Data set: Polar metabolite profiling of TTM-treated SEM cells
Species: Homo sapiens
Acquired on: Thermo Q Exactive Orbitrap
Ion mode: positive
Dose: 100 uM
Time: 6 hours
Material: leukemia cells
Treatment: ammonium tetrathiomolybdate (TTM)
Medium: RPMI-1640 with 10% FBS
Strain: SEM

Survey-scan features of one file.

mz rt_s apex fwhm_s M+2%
366.084 590 2.2e5 14 -
250.052 590 2.0e5 12 -
166.027 590 2.0e5 35 -
187.081 590 1.7e5 22 -
146.045 590 1.4e5 8 -
214.035 591 4.0e5 17 -
286.104 591 3.6e5 17 -
221.086 591 3.6e5 22 -
178.123 591 2.3e5 138 -
164.092 591 1.8e5 21 -
349.125 591 1.8e5 18 -
357.083 591 1.7e5 22 -
468.136 591 1.7e5 13 -
312.072 591 1.5e5 12 -
536.166 591 1.4e5 10 -
105.104 591 1.4e5 28 -
431.074 591 1.3e5 9 -
174.077 592 5.1e5 40 -
611.104 592 3.7e5 20 -
450.020 592 2.6e5 27 -
965.102 592 1.9e5 10 -
271.105 592 1.6e5 18 -
184.045 592 1.5e5 14 -
489.117 593 7.0e5 14 -
279.119 593 4.3e5 16 -
284.077 593 3.5e5 23 -
254.067 593 2.7e5 23 -
435.102 593 2.7e5 28 -
378.070 593 1.8e5 13 -
294.055 593 1.7e5 20 -
393.104 594 3.8e5 31 -
184.057 594 2.1e5 12 -
323.109 594 1.7e5 8 -
153.103 594 1.6e5 28 -
140.035 594 1.6e5 129 -
384.114 594 1.3e5 10 -
321.130 594 1.2e5 5 -
315.072 594 1.1e5 13 -
321.055 595 3.0e5 15 -
287.160 595 1.7e5 8 -
109.102 595 1.5e5 33 -
128.144 595 1.4e5 8 -
318.119 595 1.3e5 10 -
166.064 597 7.5e5 14 -
171.186 597 2.6e5 353 -
359.062 598 7.0e5 17 -
161.129 598 7.0e5 23 -
245.114 598 6.6e5 15 -
277.151 598 6.1e5 14 -
136.022 598 1.3e5 9 -
286.056 598 1.2e5 12 -
328.115 598 1.1e5 13 -
488.138 599 6.2e5 14 -
396.066 599 4.8e5 14 -
405.011 599 3.9e5 14 -
184.089 599 3.8e5 33 -
212.044 599 3.2e5 13 -
192.068 599 2.4e5 22 -
379.108 599 2.3e5 25 -
120.102 599 2.1e5 39 -
271.093 599 1.8e5 37 -
112.051 599 1.7e5 20 -
138.055 600 8.6e5 21 -
90.092 600 5.9e5 6 -
298.098 600 3.2e5 8 -
176.140 600 2.4e5 23 -
210.101 600 2.4e5 6 -
166.098 600 2.0e5 28 -
227.067 600 2.0e5 40 -
320.109 600 1.9e5 15 -
331.003 600 1.8e5 21 -
166.086 600 1.8e5 24 -
141.066 600 1.7e5 27 -
252.138 600 1.5e5 20 -
295.212 600 1.5e5 69 -
342.083 600 1.3e5 8 -
195.077 600 1.3e5 7 -
85.029 600 1.1e5 5 -
394.136 601 5.4e5 32 -
422.037 601 2.6e5 15 -
360.141 601 2.5e5 25 -
287.125 601 1.6e5 35 -
456.136 601 1.1e5 24 -
630.072 602 6.3e5 13 -
167.069 602 6.0e5 24 -
791.157 602 4.3e5 14 -
615.156 602 2.5e5 10 -
377.160 602 2.1e5 16 -
260.054 602 2.0e5 14 -
103.039 602 1.8e5 13 -
371.110 602 1.6e5 45 -
199.181 602 1.3e5 18 -
609.095 604 7.7e5 14 -
270.046 604 4.9e5 27 -
339.121 604 3.8e5 9 -
625.117 604 3.1e5 16 -
324.060 604 2.6e5 13 -
542.137 604 2.0e5 15 -
576.179 604 2.0e5 14 -
813.138 604 1.7e5 12 -
